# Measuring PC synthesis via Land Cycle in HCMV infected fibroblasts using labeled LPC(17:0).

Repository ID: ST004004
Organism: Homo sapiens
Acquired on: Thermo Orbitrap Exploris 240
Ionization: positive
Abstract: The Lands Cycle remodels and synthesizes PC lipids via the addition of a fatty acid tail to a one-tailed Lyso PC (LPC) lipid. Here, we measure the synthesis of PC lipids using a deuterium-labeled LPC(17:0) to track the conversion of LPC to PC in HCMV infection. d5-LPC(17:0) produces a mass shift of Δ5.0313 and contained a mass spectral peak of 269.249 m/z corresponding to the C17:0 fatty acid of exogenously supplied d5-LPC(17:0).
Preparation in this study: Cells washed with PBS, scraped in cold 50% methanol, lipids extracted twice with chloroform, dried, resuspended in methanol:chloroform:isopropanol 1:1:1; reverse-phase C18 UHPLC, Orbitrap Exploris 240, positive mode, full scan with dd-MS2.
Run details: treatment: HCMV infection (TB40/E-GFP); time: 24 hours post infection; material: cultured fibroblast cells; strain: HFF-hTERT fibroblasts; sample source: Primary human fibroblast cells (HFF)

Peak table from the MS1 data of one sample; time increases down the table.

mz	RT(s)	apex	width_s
843.682	707	1.5e5	5
865.724	707	1.2e5	10
934.784	707	1.2e5	9
971.728	707	8.7e4	7
912.799	707	7.1e4	12
879.819	707	6.8e4	17
1018.879	707	6.3e4	9
722.527	707	6.0e4	5
696.665	707	5.4e4	6
665.308	707	5.1e4	9
926.852	708	3.8e5	7
1027.973	708	1.9e5	7
964.737	708	1.4e5	12
711.684	708	1.3e5	4
682.649	708	1.2e5	5
1263.172	708	9.0e4	3
969.693	708	4.9e4	15
661.531	709	2.6e5	5
1268.127	709	2.3e5	3
884.769	709	2.0e5	11
710.680	709	1.7e5	5
948.834	709	1.1e5	5
984.800	709	9.6e4	5
617.466	709	6.2e4	29
299.062	710	6.7e4	35
711.547	710	1.9e5	4
732.665	710	1.7e5	4
760.696	710	1.6e5	4
1287.859	710	6.4e4	3
790.559	710	4.8e4	9
394.178	711	5.7e4	36
429.240	712	5.9e4	56
355.070	712	4.9e4	7
927.739	713	3.3e5	6
869.698	713	2.5e5	7
993.866	713	8.6e4	6
943.714	713	7.9e4	5
1006.878	714	5.7e5	6
890.816	714	3.9e5	7
880.832	714	2.6e5	4
831.683	714	1.1e5	3
815.785	714	9.3e4	4
937.894	714	8.6e4	8
965.834	714	6.9e4	7
1056.894	714	6.6e4	12
737.563	715	5.0e5	4
815.709	715	4.9e5	5
852.800	715	2.2e5	4
798.711	715	1.4e5	4
866.816	715	8.6e4	5
402.208	715	5.3e4	12
786.711	715	4.4e5	5
758.680	715	3.3e5	4
697.589	715	2.7e5	5
692.634	715	1.9e5	5
776.728	715	1.8e5	5
743.644	715	1.5e5	4
772.695	715	1.1e5	4
960.800	715	6.8e4	12
431.243	715	6.7e4	42
452.322	715	5.6e4	7
1371.178	716	6.2e4	3
687.547	717	3.5e5	5
736.696	717	2.1e5	6
708.665	717	2.1e5	5
762.711	717	1.5e5	4
371.358	717	1.4e5	5
678.618	717	1.0e5	4
722.681	717	8.2e4	5
748.696	717	8.0e4	6
683.573	717	7.9e4	5
679.621	717	7.7e4	3
490.389	717	6.2e4	25
443.185	717	5.3e4	15
633.558	718	2.0e5	6
953.755	718	1.5e5	7
712.696	718	7.0e4	8
399.366	718	6.9e4	32
693.628	718	5.9e4	4
676.555	718	5.2e4	20
631.482	718	4.8e4	10
1032.894	719	3.1e5	5
841.800	719	2.5e5	7
972.800	719	1.1e5	16
358.368	719	9.5e4	53
575.503	719	9.1e4	10
1018.879	719	6.6e4	5
999.820	719	6.2e4	7
947.727	719	5.8e4	8
563.413	719	5.6e4	39
548.358	719	4.8e4	12
906.847	720	5.5e5	7
895.714	720	5.4e5	5
930.847	720	3.3e5	10
878.816	720	3.3e5	7
925.893	720	1.9e5	7
642.342	720	8.9e4	43
399.338	720	6.9e4	10
607.433	720	6.7e4	23
302.305	720	5.5e4	14
665.308	720	5.2e4	20
857.698	720	1.9e5	7
994.878	721	4.4e5	5
929.755	721	2.9e5	7
915.739	721	2.6e5	5
998.816	721	9.8e4	8
964.718	721	5.8e4	9
847.758	721	5.8e4	5
1008.894	722	5.3e5	7
1646.447	722	1.6e5	4
484.275	722	5.1e4	6
405.210	723	7.0e4	33
529.414	723	5.0e4	31
800.727	724	5.1e5	5
654.618	724	4.0e5	5
721.589	724	3.3e5	5
786.711	724	9.5e4	4
516.332	724	9.2e4	24
472.217	724	7.6e4	27
758.680	724	7.4e4	4
573.440	724	6.6e4	42
945.730	724	5.5e4	7
738.712	724	4.1e5	5
927.810	724	3.9e5	8
286.301	724	9.5e4	25
451.361	724	7.5e4	62
559.493	724	7.3e4	5
742.649	725	5.1e5	4
282.279	725	5.0e4	21
921.729	726	5.3e5	7
826.743	726	3.0e5	5
747.604	726	2.2e5	5
941.756	726	2.1e5	6
891.740	726	1.5e5	6
973.743	726	9.9e4	7
719.644	726	6.2e4	7
866.816	727	5.6e5	4
1020.894	727	4.5e5	5
845.698	727	3.2e5	4
904.831	727	2.9e5	7
829.800	727	2.8e5	5
1034.910	727	2.3e5	8
951.910	727	2.2e5	7
880.832	727	2.2e5	3
883.714	727	2.1e5	7
913.894	727	2.1e5	3
1058.910	727	8.0e4	18
381.298	727	6.3e4	14
939.811	727	6.2e4	3
764.639	727	6.0e4	7
974.816	728	1.5e5	12
537.488	728	6.2e4	21
423.220	728	4.9e4	9
429.089	728	4.7e4	11
482.428	728	4.7e4	7
979.772	728	4.6e4	8
1059.913	729	8.7e4	10
587.456	729	5.6e4	49
532.275	729	5.5e4	10
996.894	729	5.8e5	7
917.755	729	2.9e5	7
918.835	730	1.1e5	4
1001.925	730	8.4e4	4
933.729	730	7.5e4	6
371.315	730	5.8e4	21
678.363	730	4.8e4	14
713.563	731	2.1e5	5
610.410	731	8.4e4	107
774.711	731	7.2e4	7
909.729	731	7.2e4	7
893.755	732	4.0e5	8
762.711	732	3.2e5	6
734.680	732	2.4e5	5
860.771	732	1.7e5	7
685.589	732	1.3e5	6
686.592	732	1.2e5	4
764.728	732	9.2e4	5
977.926	732	9.2e4	7
1046.911	732	7.5e4	7
748.696	732	7.0e4	3
646.473	732	6.7e4	48
617.466	732	6.1e4	28
871.714	733	5.6e5	7
939.909	733	3.7e5	8
907.850	733	2.5e5	7
1322.174	733	1.9e5	3
680.633	733	1.4e5	5
923.731	733	1.3e5	14
962.816	733	1.2e5	12
1317.219	733	8.2e4	3
467.221	733	7.6e4	168
835.238	733	5.4e4	6
926.897	733	5.3e4	6
563.503	733	5.1e4	5
1022.910	733	4.6e5	6
1267.203	733	4.0e5	3
663.547	733	3.0e5	5
712.696	733	2.6e5	4
577.519	733	2.3e5	11
684.665	733	2.2e5	4
1480.325	733	2.0e5	3
994.878	733	1.7e5	5
1013.924	733	9.1e4	5
765.730	733	8.4e4	7
288.922	733	7.8e4	22
1037.850	733	7.2e4	3
503.414	733	6.7e4	39
988.832	733	5.8e4	5
426.342	733	5.7e4	13
929.755	734	3.4e5	4
943.771	734	2.5e5	5
760.696	734	1.3e5	4
966.847	734	1.3e5	7
739.578	734	1.2e5	3
665.460	734	7.9e4	19
723.604	735	5.5e5	6
788.727	735	1.8e5	4
489.415	735	7.2e4	41
728.667	735	6.3e4	11
1298.175	736	2.9e5	3
484.155	736	6.1e4	16
543.430	736	5.5e4	7
965.926	737	3.1e5	7
1721.466	737	3.0e5	3
1000.831	737	1.7e5	4
1294.221	737	1.6e5	3
949.743	737	1.6e5	6
886.786	737	1.5e5	8
1506.342	737	1.4e5	5
883.838	737	1.4e5	7
718.530	737	7.2e4	37
940.718	737	6.9e4	8
302.305	737	5.7e4	10
932.827	737	5.6e4	11
751.715	738	1.1e5	6
651.607	738	1.1e5	3
966.733	738	9.5e4	3
393.291	738	9.3e4	46
492.426	738	8.6e4	176
531.462	738	8.5e4	95
257.226	738	6.2e4	5
1974.789	738	3.2e5	4
1532.356	738	3.0e5	5
695.644	738	2.9e5	6
741.576	738	2.8e5	5
724.696	738	2.6e5	5
1340.163	738	2.4e5	3
1034.910	738	2.3e5	7
758.566	738	2.0e5	5
955.771	738	1.4e5	10
990.925	738	8.8e4	10
724.659	738	8.0e4	3
911.789	738	7.2e4	4
927.909	739	3.6e5	6
906.862	739	2.3e5	3
1019.950	739	2.3e5	3
1063.865	739	2.2e5	6
906.832	739	2.0e5	6
682.649	739	1.8e5	5
1302.207	739	1.8e5	4
1403.328	739	1.7e5	4
731.547	739	1.5e5	4
243.211	739	1.3e5	2
536.165	739	1.1e5	33
335.279	739	6.6e4	32
1494.341	740	5.0e5	3
859.714	740	4.4e5	5
894.848	740	3.4e5	4
565.519	740	3.2e5	6
551.503	740	2.1e5	4
429.146	740	1.1e5	202
1558.371	740	7.8e4	4
663.610	740	5.5e4	10
931.848	741	1.6e5	7
774.600	741	1.2e5	10
377.196	741	1.1e5	23
928.718	741	7.0e4	6
573.440	741	4.8e4	8
931.771	742	5.1e5	6
706.649	742	3.5e5	6
790.743	742	3.0e5	4
711.604	742	2.0e5	5
911.727	742	7.5e4	4
681.483	742	7.5e4	39
603.534	743	2.1e5	10
947.745	743	1.2e5	6
1060.925	743	1.0e5	14
744.665	743	4.5e5	6
828.758	743	2.7e5	4
964.831	743	1.9e5	7
975.759	743	1.5e5	6
966.733	743	7.2e4	5
981.787	743	7.1e4	7
992.749	743	6.6e4	5
779.631	743	5.5e4	8
976.832	744	2.5e5	16
749.620	744	2.0e5	6
1002.847	744	1.1e5	11
911.875	744	1.1e5	8
435.322	744	5.6e4	7
989.835	744	5.4e4	3
937.743	745	1.4e5	5
927.713	745	7.6e4	4
488.301	745	5.7e4	5
920.864	746	5.0e5	10
517.446	746	1.2e5	25
954.733	746	9.4e4	6
683.318	746	9.1e4	39
516.332	746	7.9e4	19
702.399	746	6.7e4	73
725.365	746	5.6e4	7
769.673	746	4.8e4	5
1036.925	747	3.4e5	7
1022.910	747	3.1e5	5
715.578	747	2.8e5	5
764.727	747	2.8e5	5
957.787	747	2.2e5	8
736.696	747	1.9e5	5
943.771	747	1.6e5	4
1546.372	747	1.4e5	5
383.367	747	1.0e5	7
721.660	747	7.6e4	4
371.316	747	6.2e4	11
420.345	747	4.9e4	9
423.220	747	4.6e4	18
1339.209	747	1.4e5	3
1508.357	747	1.0e5	3
665.308	747	6.3e4	7
656.634	748	4.2e5	5
726.712	748	1.6e5	6
908.805	748	8.1e4	7
834.790	748	7.0e4	9
751.561	748	6.2e4	9
963.759	748	6.2e4	3
992.944	748	5.1e4	5
512.264	748	4.9e4	5
1300.190	749	2.4e5	3
677.562	749	2.2e5	5
968.769	749	1.7e5	11
1052.864	749	1.5e5	7
907.258	749	1.2e5	4
882.789	749	7.3e4	8
728.667	749	6.5e4	22
529.414	749	5.3e4	11
676.556	749	4.8e4	8
979.941	750	4.4e5	6
911.745	750	3.9e5	6
1795.485	750	1.6e5	4
591.534	750	8.9e4	11
966.929	750	8.0e4	5
906.258	750	6.7e4	16
607.433	750	6.0e4	15
587.456	750	5.0e4	6
1317.115	751	1.5e5	16
775.635	751	9.8e4	4
258.270	751	9.2e4	108
1048.925	751	8.4e4	7
774.600	751	7.8e4	16
918.883	751	7.1e4	6
286.301	751	6.9e4	22
574.316	751	6.5e4	7
919.771	752	2.5e5	10
770.680	752	2.4e5	5
899.878	752	1.7e5	3
1062.941	752	1.5e5	11
990.847	752	1.2e5	7
565.519	752	5.6e5	5
862.786	752	4.3e5	5
925.742	752	3.0e5	5
978.847	752	3.0e5	11
579.534	752	2.5e5	8
1692.525	752	2.2e5	4
927.910	752	2.1e5	4
1233.945	752	1.4e5	4
882.810	752	7.9e4	3
687.604	753	3.3e5	10
682.649	753	2.6e5	9
766.743	753	1.9e5	9
1687.570	753	1.3e5	4
915.714	753	1.3e5	4
909.829	753	8.8e4	7
949.761	753	7.8e4	9
601.486	753	7.2e4	80
1024.925	754	4.4e5	8
934.790	754	2.8e5	10
945.786	754	2.1e5	5
942.733	754	1.2e5	6
503.414	754	7.6e4	25
551.356	754	6.2e4	14
484.275	754	5.8e4	26
631.481	754	5.6e4	12
447.347	754	4.7e4	8
762.711	755	1.3e5	4
973.724	755	1.0e5	13
665.460	755	7.5e4	30
299.062	755	5.8e4	7
776.726	755	4.7e4	3
790.742	756	1.9e5	4
953.925	756	2.9e5	6
741.594	756	1.9e5	5
